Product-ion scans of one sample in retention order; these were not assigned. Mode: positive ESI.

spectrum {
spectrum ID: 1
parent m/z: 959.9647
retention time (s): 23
159.0243   4
543.9882   5
546.8757   4
550.9185   4
572.7292   4
580.9468   6
644.3869   5
677.9855   5
769.8287   5
922.0199   11
956.2128   4
957.9843   4
958.1104   5
959.9653   100
}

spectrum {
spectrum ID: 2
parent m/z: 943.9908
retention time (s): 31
291.0647   9
307.0215   8
542.8634   8
587.6346   10
591.6941   8
618.4453   11
663.3408   12
694.9261   8
719.8502   12
724.9453   10
736.7465   9
760.8564   8
784.2184   12
943.9949   100
}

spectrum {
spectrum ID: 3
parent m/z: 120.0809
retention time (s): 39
114.9820   9
120.0796   100
}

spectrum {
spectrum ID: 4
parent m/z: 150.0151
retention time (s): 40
80.9917   26
84.9592   23
99.0026   17
132.0527   25
146.9920   14
150.0151   100
}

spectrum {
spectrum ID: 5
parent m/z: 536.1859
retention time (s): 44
136.0617   51
137.0467   37
268.1047   100
269.1038   14
270.0958   3
}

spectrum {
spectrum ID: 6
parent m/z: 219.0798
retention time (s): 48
76.0437   15
112.0408   18
116.0189   10
116.0530   25
117.0329   11
117.9557   9
144.0022   13
145.1221   9
155.1032   10
158.0329   11
202.0471   12
202.1158   17
203.0547   11
219.0780   100
}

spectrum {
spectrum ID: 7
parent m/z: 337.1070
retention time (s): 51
112.0501   17
113.0505   14
174.9697   14
195.0178   9
204.0565   9
251.0806   11
255.0679   9
294.0346   13
331.0430   20
337.1033   100
}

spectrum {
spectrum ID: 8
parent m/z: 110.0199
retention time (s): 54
86.0073   41
86.9525   50
87.0029   83
96.0078   41
105.0140   100
110.0207   54
}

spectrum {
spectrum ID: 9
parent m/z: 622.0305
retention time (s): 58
204.9837   4
351.9524   7
393.9692   5
413.9753   4
415.9655   4
455.9927   4
457.9783   5
477.9792   4
479.9994   5
538.0084   4
540.0035   12
541.0010   5
558.0197   4
622.0289   100
}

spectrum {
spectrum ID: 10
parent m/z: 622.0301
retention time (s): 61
241.9486   2
245.9419   3
265.9462   2
288.9291   3
289.9460   3
312.0169   3
393.9728   10
413.8942   3
413.9791   4
414.9632   3
465.5629   2
477.9816   3
540.0065   12
622.0292   100
}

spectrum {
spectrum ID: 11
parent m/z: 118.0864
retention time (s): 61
113.9534   11
118.0866   100
}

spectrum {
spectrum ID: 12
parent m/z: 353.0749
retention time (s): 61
97.0272   100
98.0303   16
148.0382   10
152.0551   8
155.0371   7
183.0918   6
198.8865   7
209.9758   9
227.0602   20
227.9827   9
241.0362   8
308.8817   11
346.1520   9
353.0767   34
}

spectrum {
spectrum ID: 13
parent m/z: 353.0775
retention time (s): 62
97.0268   100
98.0314   11
112.0491   11
113.0330   8
152.0584   9
202.9539   7
223.0382   10
224.9969   13
231.1338   11
234.0166   13
241.0542   15
243.9321   7
327.1660   8
353.0735   15
}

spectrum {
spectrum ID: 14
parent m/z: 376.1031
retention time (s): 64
97.0293   8
112.0362   7
136.0617   100
137.0493   4
184.9700   4
193.0080   4
202.9211   3
234.8635   4
255.0739   5
296.1654   5
313.9946   6
328.0523   5
340.7844   5
376.0976   57
}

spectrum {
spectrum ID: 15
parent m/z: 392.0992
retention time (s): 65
97.0088   10
122.0259   9
135.0350   11
136.0266   11
152.0560   100
153.0589   24
222.0751   8
281.9699   8
300.9234   7
316.0370   7
329.1925   15
354.9693   8
357.0281   9
377.9649   8
}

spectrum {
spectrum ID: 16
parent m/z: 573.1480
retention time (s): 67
113.0563   16
136.0616   100
137.0650   12
149.0153   22
152.0585   21
233.0682   10
383.0623   11
398.1221   14
462.1034   24
463.0947   14
464.1013   11
494.8761   11
529.9567   14
573.1412   59
}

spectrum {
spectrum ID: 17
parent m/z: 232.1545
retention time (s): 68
85.0295   31
98.0588   9
102.0545   9
128.9969   7
130.0461   8
144.0990   15
156.0787   7
159.9705   7
162.9679   10
165.0069   7
173.0833   18
174.9692   7
179.9803   8
232.1522   100
}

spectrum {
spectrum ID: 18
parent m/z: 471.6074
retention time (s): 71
97.0269   10
109.0507   4
119.0352   4
135.0287   10
136.0618   100
137.0647   4
152.0569   92
176.9957   6
250.0938   4
330.0641   14
348.0705   10
396.0800   10
444.0923   4
462.1101   10
}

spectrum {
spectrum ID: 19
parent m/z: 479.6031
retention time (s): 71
97.0277   9
135.0285   7
136.0638   32
137.0625   5
152.0559   100
153.0620   8
154.9434   4
302.9515   3
330.0661   5
348.0746   12
404.0809   5
420.0303   4
428.6938   3
462.1032   4
}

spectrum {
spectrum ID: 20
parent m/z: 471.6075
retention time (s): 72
97.0280   22
110.0365   6
135.0293   10
136.0617   100
152.0571   87
250.0677   6
268.1003   14
312.0492   18
330.0543   21
348.0743   11
384.9305   6
396.1036   8
468.7299   8
469.0486   6
}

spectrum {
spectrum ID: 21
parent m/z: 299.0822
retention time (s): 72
112.0531   4
136.0622   100
137.0639   8
149.0986   4
182.0878   4
185.0793   12
186.0881   10
187.1185   4
202.0730   5
203.1199   4
221.0564   46
222.0613   7
238.1930   4
297.2018   4
}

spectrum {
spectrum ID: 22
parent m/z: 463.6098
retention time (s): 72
97.0293   4
119.0345   8
135.0322   4
136.0612   100
137.0644   8
152.0589   8
268.0979   13
312.0608   4
330.0256   4
330.0570   10
331.0665   5
348.0736   6
396.0809   5
462.1034   9
}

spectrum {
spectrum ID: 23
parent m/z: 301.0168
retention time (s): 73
135.8220   5
136.0582   8
159.0698   7
184.0697   5
185.0824   30
186.0910   32
187.0942   9
192.0475   4
204.0310   7
214.2713   9
221.0594   100
222.0648   11
223.0542   15
301.0161   21
}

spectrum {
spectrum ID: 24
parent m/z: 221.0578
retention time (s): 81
85.0619   8
157.0751   8
169.0639   5
176.0342   8
176.1001   5
185.0257   6
185.0517   10
185.0840   44
186.0586   8
186.0911   26
187.0934   7
221.0604   100
}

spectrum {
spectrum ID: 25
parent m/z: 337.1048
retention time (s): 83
97.1011   12
152.0609   17
169.0197   12
196.9536   16
212.0474   10
226.0095   14
234.9830   13
247.0220   9
260.9525   9
294.8864   10
318.1256   10
319.1345   14
319.2839   12
337.1037   100
}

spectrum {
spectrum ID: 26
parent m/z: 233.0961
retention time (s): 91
112.0379   7
130.0522   15
130.0689   17
131.0638   7
140.0335   6
162.9703   6
168.9471   6
173.0807   7
194.9583   6
208.9784   9
216.0726   14
218.0795   5
219.1225   7
233.0938   100
}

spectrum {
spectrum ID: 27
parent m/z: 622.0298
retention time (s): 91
228.9108   2
254.9246   3
267.9422   3
289.9456   3
329.9591   2
393.9697   5
414.9615   2
414.9814   2
415.9713   4
474.0044   2
481.3683   2
539.9996   11
558.0145   4
622.0281   100
}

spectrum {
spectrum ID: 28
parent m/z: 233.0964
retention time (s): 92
97.8779   3
113.0395   4
130.0494   7
130.0699   25
131.9743   5
133.0238   2
144.0089   5
183.9942   3
208.9515   2
212.1363   3
216.0693   11
217.0713   4
225.7486   3
233.0976   100
}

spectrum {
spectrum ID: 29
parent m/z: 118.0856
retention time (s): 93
116.0337   11
118.0867   100
}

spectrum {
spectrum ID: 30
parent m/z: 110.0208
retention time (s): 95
82.9971   15
87.0033   100
89.0030   18
95.0119   22
96.0085   50
98.9674   13
}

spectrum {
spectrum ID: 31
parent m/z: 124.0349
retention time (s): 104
103.9598   40
113.9642   100
}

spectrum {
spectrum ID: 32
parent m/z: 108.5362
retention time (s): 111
86.9995   60
96.0093   100
97.0117   29
105.0157   22
}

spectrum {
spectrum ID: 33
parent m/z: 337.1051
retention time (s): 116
142.9776   8
162.9169   6
167.0436   9
182.0349   8
223.0727   17
229.9678   10
236.8690   7
251.0562   10
253.9926   6
262.9836   7
277.0181   11
302.0150   9
314.9756   6
337.1068   100
}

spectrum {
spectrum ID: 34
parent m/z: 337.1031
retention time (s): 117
121.0835   11
152.1750   12
189.0289   11
216.0838   9
227.0617   9
235.0242   10
260.0473   9
270.0860   12
273.0537   11
289.1113   10
290.0569   9
312.0252   12
335.2779   10
337.1057   100
}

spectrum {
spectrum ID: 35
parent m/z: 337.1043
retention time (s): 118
118.0866   12
183.0677   8
185.0970   8
186.1247   8
255.1572   8
257.0001   8
270.0057   8
270.9529   8
290.0234   9
290.8893   9
295.1394   9
297.9885   9
303.0175   8
337.1021   100
}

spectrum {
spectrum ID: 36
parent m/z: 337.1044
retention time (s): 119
133.0863   12
147.1029   11
162.0547   9
186.9934   17
188.8919   9
196.8994   11
244.0816   11
262.0188   10
273.1498   14
287.9595   10
299.0018   9
299.0888   16
313.3687   13
337.1034   100
}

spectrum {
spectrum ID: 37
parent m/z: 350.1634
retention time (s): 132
137.0892   15
187.1299   12
196.9843   21
212.1043   12
258.9781   12
261.1681   12
264.9692   12
271.0922   14
273.9426   25
286.9594   26
325.6739   16
341.1452   15
348.1299   12
350.1620   100
}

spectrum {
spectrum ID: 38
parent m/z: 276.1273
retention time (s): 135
95.0148   6
99.9923   12
116.0054   5
123.0305   5
148.0499   8
161.9836   6
172.1288   7
182.9581   6
205.1898   5
212.1110   13
222.9402   6
230.1232   8
260.1354   5
276.1270   100
}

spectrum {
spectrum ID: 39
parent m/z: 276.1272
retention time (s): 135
86.0057   11
87.9966   15
93.0704   11
114.0393   11
168.9967   12
203.0237   10
210.9533   9
211.0795   10
212.1093   16
213.1003   12
230.1194   11
240.9854   11
248.9576   9
276.1306   100
}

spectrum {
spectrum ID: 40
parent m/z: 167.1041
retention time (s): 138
84.9587   26
102.9703   7
120.0763   3
123.9894   6
125.9833   7
131.0025   4
139.9837   6
143.9949   10
149.0060   5
151.0255   6
162.0084   4
164.9801   4
167.1033   100
}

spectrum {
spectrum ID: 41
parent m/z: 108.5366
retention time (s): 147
87.0021   12
87.2306   7
96.0108   8
97.5137   16
98.5126   100
104.5312   16
105.0151   9
}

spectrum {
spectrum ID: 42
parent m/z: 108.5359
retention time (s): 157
87.0037   26
87.5057   11
95.0163   12
97.5170   11
98.5128   100
}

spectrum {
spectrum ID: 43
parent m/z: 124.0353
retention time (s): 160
80.0498   100
84.9596   83
97.0316   86
97.9941   60
99.9434   57
113.9654   54
}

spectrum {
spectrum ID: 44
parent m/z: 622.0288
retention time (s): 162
86.0953   3
149.0208   3
182.9780   4
245.9346   5
246.9261   4
265.9462   4
269.9355   4
270.9392   3
331.9464   4
346.0521   4
477.9668   3
540.0084   12
558.0273   6
622.0303   100
}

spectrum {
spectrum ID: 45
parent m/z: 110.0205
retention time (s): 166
87.0037   85
96.0111   100
97.0076   12
99.0135   68
105.0157   25
}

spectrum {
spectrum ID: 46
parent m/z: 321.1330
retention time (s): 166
187.9968   15
196.9090   12
209.8651   15
213.9753   12
227.0575   13
237.0226   8
239.0399   15
245.0684   12
246.9866   25
256.8989   11
301.1117   12
308.0320   12
319.1183   11
321.1347   100
}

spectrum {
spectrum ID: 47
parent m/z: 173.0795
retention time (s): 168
102.9755   13
116.9864   6
127.0080   14
131.9296   7
149.9375   8
149.9907   7
150.0153   100
150.9414   9
151.9816   8
155.1098   12
167.0202   9
167.9527   20
}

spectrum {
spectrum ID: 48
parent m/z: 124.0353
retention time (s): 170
78.0346   29
99.9512   25
113.9641   63
124.0389   100
}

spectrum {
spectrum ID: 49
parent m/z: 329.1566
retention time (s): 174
133.0654   9
152.9700   9
207.9663   10
211.9672   8
212.9144   6
225.1613   6
226.9864   6
235.0815   6
272.1253   8
280.9531   9
295.1727   9
310.1674   7
321.6706   13
329.1543   100
}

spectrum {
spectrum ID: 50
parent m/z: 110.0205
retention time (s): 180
77.9960   29
87.0035   100
96.0075   79
97.9695   18
}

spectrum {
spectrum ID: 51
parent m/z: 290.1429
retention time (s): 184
85.0661   8
109.0978   6
148.1126   8
149.1000   6
154.1228   9
186.1455   5
188.9817   6
212.1112   12
230.1252   11
255.9965   6
262.1245   7
272.9618   6
274.0830   8
290.1407   100
}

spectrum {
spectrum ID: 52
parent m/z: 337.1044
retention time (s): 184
151.0108   9
200.9531   9
216.0301   7
249.0569   10
253.0812   7
259.1299   7
298.9313   9
302.9564   7
303.1070   7
313.0082   7
321.0167   8
331.0438   10
335.2125   16
337.1040   100
}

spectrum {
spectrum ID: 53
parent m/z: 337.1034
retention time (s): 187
166.0147   15
168.0678   10
189.0348   9
195.1268   11
251.1068   10
265.0945   8
268.9769   9
292.1147   11
293.9696   8
298.9393   11
307.1465   11
313.2102   14
335.1516   11
337.1043   100
}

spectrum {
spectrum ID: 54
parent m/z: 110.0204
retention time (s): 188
86.0051   10
87.0041   100
96.0077   32
99.0150   21
108.0021   11
108.0213   10
}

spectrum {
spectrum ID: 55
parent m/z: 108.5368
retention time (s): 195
87.0040   65
95.0102   57
99.0144   100
}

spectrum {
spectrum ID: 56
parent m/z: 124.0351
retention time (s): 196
80.0490   32
84.9568   54
96.0435   100
112.0177   58
113.9647   78
124.0380   46
}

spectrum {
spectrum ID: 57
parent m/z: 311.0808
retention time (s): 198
108.0389   6
147.0816   5
151.0053   5
154.0620   5
156.0173   9
156.0778   26
157.0827   10
158.0798   5
212.1766   8
244.0307   6
245.1070   15
252.1579   6
256.9188   6
311.0833   100
}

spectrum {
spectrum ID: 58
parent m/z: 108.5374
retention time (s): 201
86.0096   16
87.0053   100
95.0011   39
96.0099   38
}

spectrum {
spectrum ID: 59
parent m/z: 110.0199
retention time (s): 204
87.0030   79
91.0287   26
96.0099   100
97.0076   26
98.8758   15
106.0142   28
108.0236   37
110.0198   36
}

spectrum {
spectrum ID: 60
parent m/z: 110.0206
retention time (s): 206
86.0056   21
87.0054   62
96.0095   100
99.0143   93
110.0196   21
}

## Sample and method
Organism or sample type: Mus musculus
Acquired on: maXis
Treatment: poly I:C, Streptococcus
Material: fetal intestine
Data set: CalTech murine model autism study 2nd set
